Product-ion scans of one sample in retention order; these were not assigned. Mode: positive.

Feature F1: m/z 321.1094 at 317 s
93.0675,13  126.1283,12  181.0925,11  190.9559,11  247.1293,13  253.2804,7  270.0924,4  277.0521,11  280.0537,9  287.0746,9  301.1237,4  301.1859,8  302.0913,7  319.1026,4  319.2748,13  319.2976,17  321.1057,100

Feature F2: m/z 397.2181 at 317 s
150.0662,14  181.0567,14  198.0794,11  199.1236,13  210.0839,17  229.1573,17  231.1579,10  232.0892,11  237.1315,13  242.1825,17  261.1089,14  279.0712,10  279.1606,14  283.1047,13  295.2169,17  309.1245,10  333.1702,10  335.0588,14  338.1076,10  371.1908,10  375.1843,11  379.1967,15  379.3070,17  395.1120,11  395.1482,22  395.1848,23  395.2574,11  397.2164,100

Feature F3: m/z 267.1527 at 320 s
109.1044,18  151.1160,13  248.0949,11  249.1757,15  250.1442,16  250.2039,14  251.1150,17  265.1726,6  267.1519,100

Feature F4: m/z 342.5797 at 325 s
97.1078,8  105.0332,100  106.0392,10  107.0860,7  125.0999,5  133.0974,5  149.0308,26  149.0600,62  150.0462,12  150.9662,5  163.0335,5  163.0745,82  164.0753,7  164.9602,5  170.0675,5  192.9764,6  194.9663,9  212.9792,9  220.9942,6  237.0037,6  239.0016,8  239.9880,5  267.0302,6  279.1345,5  283.0244,74  284.0294,14  285.0034,7  340.0911,6

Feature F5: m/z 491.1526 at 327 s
105.0315,13  149.0589,22  160.9911,9  179.0006,7  197.0077,5  215.0185,5  267.0467,6  285.0566,5  334.0930,100  335.0978,9  371.0750,11  389.0893,8  475.1021,23

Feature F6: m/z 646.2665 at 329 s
149.0605,34  150.0626,7  315.0635,7  315.1180,30  316.1180,7  332.1512,8  333.2072,5  335.2239,6  337.1058,100  338.1048,4  587.2464,4

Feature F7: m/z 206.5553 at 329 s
105.0309,100  106.0330,9  149.0974,12  179.0016,21  194.9633,6  195.1339,21  197.0450,18

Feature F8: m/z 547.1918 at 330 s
233.0722,18  337.0219,8  337.1051,100  338.1078,26

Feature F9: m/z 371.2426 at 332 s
95.0760,7  107.0780,6  117.0773,3  124.1342,9  125.0925,2  147.0493,10  149.0634,8  153.0920,8  163.0740,10  190.1129,8  193.0887,6  203.1186,4  205.0528,6  227.1102,5  228.0306,6  260.0735,7  267.0103,6  270.1355,9  279.2286,5  305.1291,5  319.0873,6  335.3004,8  337.2210,5  344.2256,8  351.3127,6  353.3150,3  371.2455,100

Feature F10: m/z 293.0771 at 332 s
148.9388,49  149.0450,57  149.0626,42  163.0771,35  163.1089,48  179.1075,52  182.0766,46  184.1000,73  209.1212,62  249.2126,35  265.1705,58  277.2164,100  291.1584,41

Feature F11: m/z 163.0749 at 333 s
91.0526,45  104.9999,69  105.0331,100  121.0293,38

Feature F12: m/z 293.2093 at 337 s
95.0504,47  99.0860,69  113.0748,53  123.0690,43  124.0830,65  127.1123,54  151.1177,89  152.0956,42  152.1218,41  165.1225,54  175.1077,57  197.1612,44  209.1186,40  215.0441,56  223.1241,61  223.1357,80  253.1390,32  265.1647,54  275.1477,39  275.1944,70  276.1147,46  277.2106,100  291.1194,48  291.1940,58

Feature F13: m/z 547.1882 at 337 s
233.0777,20  337.1024,100  337.2267,7  338.1029,21  339.1208,5  545.3491,5

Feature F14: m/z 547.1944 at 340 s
233.0683,8  337.1032,100  338.1057,29  545.3020,4  545.3622,12

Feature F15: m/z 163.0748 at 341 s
105.0339,54  129.1481,17  163.0730,100

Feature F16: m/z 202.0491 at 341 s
83.0723,23  119.8657,5  123.0840,9  141.0890,17  185.1222,16  202.0477,100

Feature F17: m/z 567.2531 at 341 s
149.0597,8  163.0833,7  187.0764,8  189.1148,9  195.1270,6  205.0387,9  222.1483,7  241.1308,7  251.1302,12  261.1063,6  287.1481,6  295.1216,7  306.1756,6  309.1282,8  337.0481,16  337.1016,100  338.1148,27  365.1074,6  425.0519,9  448.2225,6  468.1576,6  473.0677,11  498.2594,8  527.2987,7  560.2684,8  564.3634,8  565.3113,7  565.3686,14

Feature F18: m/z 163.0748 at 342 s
105.0343,19  106.0317,3  121.1029,6  163.0730,100

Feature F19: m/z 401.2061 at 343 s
105.0085,9  105.0382,8  110.1092,13  156.0900,9  163.0668,10  200.9950,8  213.1058,3  218.2038,2  228.0714,9  234.0851,3  268.0590,12  271.0548,7  280.1812,11  281.1133,11  284.1582,7  304.3179,3  309.2601,12  315.1182,8  323.9683,4  345.1183,8  345.1465,19  381.2151,5  383.2371,4  399.0445,10  399.2382,6  399.2604,5  399.2909,10  401.2057,100

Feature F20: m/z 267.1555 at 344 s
111.1209,9  125.0885,11  167.1136,6  194.0777,14  208.0649,6  221.0569,5  249.1605,5  251.1891,14  267.1528,100

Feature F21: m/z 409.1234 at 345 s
123.1190,13  174.9398,9  201.1582,7  205.1188,9  216.0843,6  233.0810,7  243.0937,11  249.1377,7  249.1720,9  251.1991,7  265.1484,9  277.1689,7  278.1932,8  309.1487,7  323.1733,7  355.0723,6  367.1390,7  371.2457,7  387.1742,6  389.3004,8  406.0895,7  406.9932,9  407.0238,7  407.1045,6  407.1495,7  407.2412,12  407.3322,11  409.1228,100

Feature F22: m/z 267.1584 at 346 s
95.0500,12  95.0834,23  127.1170,17  135.1069,18  152.1101,6  161.1261,23  169.0666,21  189.1682,16  193.9645,5  195.1301,17  204.0758,13  207.2116,16  215.0111,26  223.1604,20  223.2038,18  224.9513,13  231.1685,13  231.8967,8  232.1012,10  233.1858,16  243.9750,12  249.1276,17  250.1835,17  262.1031,18  267.1553,100

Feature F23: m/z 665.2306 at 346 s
165.0845,6  335.2208,6  336.9929,4  337.1015,100  338.1121,23  346.1726,5  349.1409,7  351.1171,84  351.2450,5  352.1224,24  353.1351,5  365.1093,7  395.2029,4  644.4506,4  662.4528,4  663.3829,7  663.4379,12

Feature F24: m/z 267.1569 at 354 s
93.0717,83  99.0884,100  133.1014,51  138.0116,35  161.1307,21  207.1783,59  209.0591,71  249.2247,41  250.2167,72  251.2101,60

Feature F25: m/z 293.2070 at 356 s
93.8923,3  119.0814,12  124.9929,5  181.1338,14  182.0464,12  185.0944,16  197.0186,8  200.9769,6  238.1094,15  247.0867,12  247.1996,13  248.1992,12  252.1158,6  271.0847,12  276.1939,11  277.2101,8  291.1652,10  291.2453,10  291.3296,3  293.2055,100

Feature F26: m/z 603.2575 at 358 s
259.0965,8  260.9941,5  261.0547,11  261.1073,95  262.1076,8  263.1163,4  337.1070,12  365.1343,100  366.0956,8  366.1321,17  367.1150,4

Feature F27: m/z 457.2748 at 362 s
105.0386,5  133.0852,7  156.1526,4  165.0933,5  201.1620,4  231.1551,4  233.0755,8  275.1935,4  291.1613,6  296.2306,4  297.1488,5  301.1176,4  302.1601,3  318.1778,5  319.2259,5  356.1832,3  422.2879,4  423.3651,7  429.2512,3  437.2848,4  437.3360,3  440.2115,4  441.3618,5  454.1438,11  455.1521,7  455.2026,11  455.3309,5  457.2693,100

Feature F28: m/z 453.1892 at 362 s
108.0452,2  162.0506,4  163.1236,4  226.9677,5  232.0915,4  235.1256,4  236.1297,4  241.0863,3  243.1145,3  275.1992,3  283.0220,4  285.0586,4  291.0907,5  294.1798,4  295.0591,8  311.0396,2  325.2365,3  331.1472,6  337.2099,5  369.1881,5  414.1161,3  435.3267,5  437.3473,3  450.2963,5  451.1102,5  451.2657,7  451.3220,7  453.1833,100

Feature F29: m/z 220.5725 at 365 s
105.0346,21  163.0748,100  165.0663,12  182.9715,7  197.9980,9  212.9778,11  215.0274,10  216.0121,8  218.0646,12

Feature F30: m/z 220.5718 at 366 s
105.0241,30  161.9705,14  162.0007,11  163.0760,100  194.0048,5  208.9249,6  215.0302,7  216.0296,11

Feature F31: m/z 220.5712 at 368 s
105.0337,33  161.0846,13  163.0747,100  165.1418,5  215.0252,4

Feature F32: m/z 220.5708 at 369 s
105.0092,8  105.0332,22  106.0294,8  163.0712,100  164.0680,15  177.1021,8  182.9697,10  191.0086,11  197.0103,4  215.0247,12

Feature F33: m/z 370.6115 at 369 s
91.0559,4  99.0763,7  105.0117,13  105.0339,61  163.0170,7  163.0757,100  164.0803,10  200.9610,5  228.2091,5  311.0556,9  315.9827,5  337.2842,4  352.3312,4  368.1310,9  368.1452,10

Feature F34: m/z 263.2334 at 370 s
95.0853,2  99.0810,8  105.0337,7  107.0596,7  109.1001,10  137.1305,6  146.8121,2  147.1172,8  163.1169,6  245.2254,20  260.1076,11  263.2318,100

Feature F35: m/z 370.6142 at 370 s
105.0323,17  109.0663,11  111.1202,16  123.1074,11  125.1351,14  130.0525,11  163.0782,100  165.1171,14  178.1623,16  179.1468,11  181.1950,11  184.1162,12  212.2049,13  228.1937,12  243.1418,11  245.1952,15  251.0222,15  253.0074,23  316.0121,15  319.2897,11  327.0050,12  335.3033,16  336.2258,12  336.3357,12  354.3344,18  355.3064,40  368.1456,29  368.3090,13

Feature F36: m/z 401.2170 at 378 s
123.0061,13  134.0907,10  137.1294,8  141.0131,17  142.0180,8  157.0589,8  159.0312,13  163.0635,16  164.0819,7  169.0167,26  171.0067,7  186.9899,9  187.0254,74  193.1530,7  197.1301,7  215.0201,54  243.0829,17  271.0807,100  272.0958,7  289.0892,7  299.0728,8  299.1523,15  300.1596,7  339.1776,8  393.0737,9  399.2719,24  399.3074,19  401.2141,8

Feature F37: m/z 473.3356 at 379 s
85.1004,3  86.1089,3  133.0862,4  139.0569,3  147.0800,3  149.0605,6  177.0808,3  177.1151,5  189.0945,3  193.1617,3  195.0569,3  196.0763,3  229.1878,3  233.1472,3  247.2018,3  252.0524,3  286.1656,3  287.1276,3  289.2246,3  291.2348,3  325.1245,3  349.1861,3  353.2172,4  451.2215,3  451.4795,3  465.3282,3  471.1381,51  473.3407,100

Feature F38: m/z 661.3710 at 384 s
319.2290,4  365.1355,100  366.1375,20  367.1490,6

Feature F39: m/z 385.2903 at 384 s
95.0901,2  114.0646,3  133.0794,1  175.0073,2  189.1588,4  193.1492,3  198.1841,4  215.1442,5  222.7949,3  223.1637,3  225.1669,3  245.1891,2  258.2027,1  328.1519,2  333.3024,1  367.2546,3  369.2105,2  385.2895,100

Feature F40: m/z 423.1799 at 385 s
80.0490,3  85.1019,5  109.0652,4  109.0824,4  167.0883,3  169.0959,2  180.9672,2  180.9929,3  191.1370,2  215.0312,3  237.0545,5  237.1603,3  243.2249,3  259.0465,3  263.2025,3  301.1429,9  327.2172,3  349.1685,6  367.1866,3  371.2127,3  385.2676,3  407.3459,2  420.2555,4  420.2851,5  421.1770,4  421.2249,23  421.2755,6  423.1736,100

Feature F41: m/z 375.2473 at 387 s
89.0593,6  97.1039,7  109.0965,10  133.0943,6  149.0637,10  163.0766,7  177.0870,6  178.0945,6  195.1169,5  261.1092,4  263.0757,6  275.2125,5  321.2268,4  341.2227,6  352.8037,5  355.2938,4  373.7381,4  375.2512,100

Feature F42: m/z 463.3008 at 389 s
85.1003,6  89.0627,5  97.1036,4  117.0815,5  117.0939,4  125.1292,10  133.0836,8  139.0585,5  173.1263,5  177.1073,9  187.0784,5  188.0512,5  209.1279,5  210.1268,5  270.2076,5  285.2050,5  300.1556,5  311.1275,5  321.1370,6  321.2394,6  384.3233,5  397.3307,5  427.3892,6  443.2755,5  443.3214,6  461.2096,11  461.2933,14  463.3031,100

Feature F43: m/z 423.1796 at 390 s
85.0995,1  121.1057,2  133.0842,9  159.1155,2  171.1115,2  177.1081,3  187.1342,1  225.0680,2  233.1870,2  239.1504,6  247.0528,2  249.1553,2  276.1572,2  289.1719,2  301.1409,14  302.1492,6  329.6935,2  331.2008,2  361.2609,2  365.1472,2  377.3258,3  379.2810,2  388.2744,2  420.2444,2  421.2307,2  421.2811,3  421.3459,9  423.1774,100

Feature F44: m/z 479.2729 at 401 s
137.0004,12  172.9994,6  177.1256,5  191.0081,15  192.0097,5  193.0558,9  200.9987,15  219.0034,100  220.0085,12  237.0113,9  249.1171,4  275.0246,4  275.0662,14  283.1743,8  293.0782,9  297.1494,4  349.1346,36  350.1422,5  405.1982,30  406.2036,5  423.2159,19  424.2124,6  465.3766,16  477.3024,7  479.2733,93

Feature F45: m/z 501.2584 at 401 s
183.1232,3  189.1044,2  209.1088,2  215.0345,6  215.0538,4  216.0432,2  217.0288,2  233.0610,3  242.2291,2  257.1783,2  269.1351,2  293.2402,2  327.2393,2  345.1087,2  371.0958,2  371.1259,5  373.2170,2  399.2027,3  401.2131,3  427.1907,4  443.3154,2  444.6581,2  445.1469,3  445.2003,7  446.1995,4  499.2693,3  499.3553,3  501.2583,100

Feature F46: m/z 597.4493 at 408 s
85.1004,6  99.1198,11  125.0255,7  133.0833,51  135.1057,9  177.1101,21  183.1850,7  189.1412,7  219.1174,8  221.1413,15  251.2439,7  271.2550,18  311.2188,7  311.2559,10  315.2800,14  333.3100,7  372.1961,7  375.1360,14  376.1365,13  383.2822,6  397.2167,7  415.1860,6  415.2548,24  423.1244,6  594.3707,8  595.2454,84  595.3762,9  597.4427,100

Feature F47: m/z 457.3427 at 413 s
133.0849,2  161.0756,2  169.0628,3  199.0854,3  207.1393,2  207.1673,3  217.0830,3  221.1197,3  229.1536,6  231.1149,3  231.1442,2  233.1520,7  247.1659,4  249.1444,3  253.0493,3  259.1589,2  264.1706,3  269.0640,3  271.1185,2  297.2286,3  334.3119,2  343.2322,2  437.3452,4  439.3201,2  441.3405,2  455.2358,3  455.3347,22  457.3464,100

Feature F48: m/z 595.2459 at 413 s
85.0971,7  133.0597,6  171.1196,6  177.1075,10  179.0730,8  227.2318,9  228.2103,5  237.1853,6  279.1989,7  309.1825,6  315.2786,6  337.1056,8  341.2422,6  365.1379,6  371.2376,6  375.1400,28  413.3693,8  415.2391,7  415.3642,7  431.3816,9  474.2139,7  551.3380,6  575.3772,5  592.3821,8  592.4383,6  593.3204,6  593.3829,9  595.2499,100

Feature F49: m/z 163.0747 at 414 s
105.0353,61  163.0722,100

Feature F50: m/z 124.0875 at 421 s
92.0681,5  124.0841,100

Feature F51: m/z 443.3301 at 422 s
111.0700,4  125.1380,6  173.1326,4  179.0657,5  185.1210,4  189.1066,3  191.1188,4  194.0471,5  219.1373,3  231.1682,4  233.0725,7  237.2257,5  247.2053,4  269.1289,3  273.1053,3  282.2701,4  315.0682,5  333.0977,3  389.0693,4  389.1744,10  397.2995,6  407.3263,3  409.3383,4  411.3440,3  425.3273,4  441.3128,9  441.3683,4  443.3335,100

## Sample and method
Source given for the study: environmental samples
Mass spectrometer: maXis
Study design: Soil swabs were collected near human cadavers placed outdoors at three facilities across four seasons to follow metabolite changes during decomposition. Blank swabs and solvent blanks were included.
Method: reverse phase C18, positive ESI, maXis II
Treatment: cadaver decomposition
Setting: semi-arid steppe facility
Material: soil swab near human cadaver
Dataset: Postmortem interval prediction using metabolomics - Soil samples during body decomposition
